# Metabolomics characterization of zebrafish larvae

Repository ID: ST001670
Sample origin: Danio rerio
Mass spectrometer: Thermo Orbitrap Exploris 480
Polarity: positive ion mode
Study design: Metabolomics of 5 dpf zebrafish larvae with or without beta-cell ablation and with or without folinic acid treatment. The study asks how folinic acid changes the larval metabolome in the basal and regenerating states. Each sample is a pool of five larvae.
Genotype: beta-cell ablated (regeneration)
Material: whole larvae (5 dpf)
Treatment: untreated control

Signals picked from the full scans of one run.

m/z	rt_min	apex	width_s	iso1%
178.053	6.18	4.6e5	12	-
326.378	6.18	3.2e5	6	31
166.086	6.18	3.2e5	10	-
160.043	6.18	2.0e5	7	-
302.305	6.18	1.9e5	9	-
541.264	6.18	1.5e5	4	-
215.062	6.18	1.2e5	5	-
526.154	6.18	1.2e5	4	-
578.338	6.18	8.2e4	3	-
539.249	6.18	8.2e4	5	-
466.197	6.18	8.1e4	4	-
252.127	6.19	6.6e5	3	-
244.201	6.19	6.2e5	7	-
446.260	6.19	4.6e5	4	22
228.138	6.19	3.9e5	3	-
490.286	6.19	3.1e5	4	-
133.072	6.19	2.2e5	13	-
534.312	6.19	1.6e5	3	-
232.149	6.19	1.6e5	3	-
335.110	6.19	1.3e5	3	-
243.198	6.19	1.2e5	5	-
342.213	6.19	1.1e5	3	-
90.055	6.19	1.0e5	6	-
170.075	6.19	9.4e4	5	-
330.166	6.19	9.0e4	6	-
402.234	6.21	8.0e5	4	15
184.097	6.21	5.6e5	4	-
447.151	6.21	3.4e5	5	28
212.135	6.21	3.3e5	4	-
363.163	6.21	2.9e5	3	-
240.144	6.21	2.3e5	3	-
328.197	6.21	2.1e5	5	-
341.181	6.21	2.1e5	3	-
374.327	6.21	2.0e5	5	-
286.140	6.21	1.9e5	4	-
221.115	6.21	1.7e5	5	-
194.124	6.21	1.4e5	3	-
298.186	6.21	1.4e5	3	-
235.118	6.21	1.1e5	3	-
238.049	6.21	1.1e5	3	-
258.054	6.21	9.9e4	3	-
366.133	6.21	9.5e4	4	-
291.084	6.21	9.1e4	3	-
247.058	6.21	8.4e4	3	-
226.128	6.22	7.1e5	4	-
405.177	6.22	6.0e5	4	24
289.158	6.22	3.2e5	5	17
360.363	6.22	3.0e5	5	26
284.170	6.22	2.1e5	4	-
254.160	6.22	2.1e5	5	-
392.128	6.22	1.8e5	4	-
364.099	6.22	1.6e5	5	-
362.208	6.22	1.5e5	7	-
127.032	6.22	1.2e5	6	-
416.153	6.22	1.2e5	5	-
379.136	6.22	1.1e5	4	-
646.417	6.22	1.1e5	3	-
163.097	6.22	1.1e5	3	-
328.132	6.22	9.6e4	3	-
191.091	6.22	9.2e4	3	-
346.132	6.22	8.6e4	16	-
393.214	6.22	8.1e4	3	-
330.060	6.23	7.6e5	5	-
156.077	6.23	6.1e5	5	-
187.058	6.23	6.0e5	5	-
182.102	6.23	5.3e5	3	-
262.038	6.23	5.0e5	5	-
216.044	6.23	3.8e5	5	-
344.075	6.23	3.1e5	5	-
165.076	6.23	2.8e5	4	-
172.072	6.23	2.5e5	5	-
262.111	6.23	2.4e5	6	-
292.049	6.23	2.1e5	4	-
154.043	6.23	1.9e5	4	-
176.092	6.23	1.4e5	5	-
289.139	6.23	1.4e5	4	-
370.086	6.23	1.3e5	3	-
239.070	6.23	1.2e5	3	-
86.060	6.23	1.0e5	6	-
233.113	6.23	9.7e4	4	-
169.061	6.23	9.7e4	4	-
88.022	6.23	8.7e4	19	-
266.106	6.23	8.5e4	18	-
457.145	6.24	3.8e5	4	-
399.338	6.24	3.6e5	4	34
704.274	6.24	2.7e5	3	-
416.250	6.24	2.1e5	4	-
330.337	6.24	2.0e5	7	36
330.130	6.24	2.0e5	4	-
399.260	6.24	1.9e5	5	-
284.331	6.24	1.7e5	5	-
304.300	6.24	1.7e5	5	-
374.204	6.24	1.4e5	3	-
489.231	6.24	1.4e5	5	-
302.117	6.24	1.3e5	4	-
258.169	6.24	1.2e5	12	-
203.103	6.24	1.2e5	6	-
340.150	6.24	1.1e5	3	-
72.026	6.24	1.0e5	3	-
326.182	6.24	1.0e5	3	-
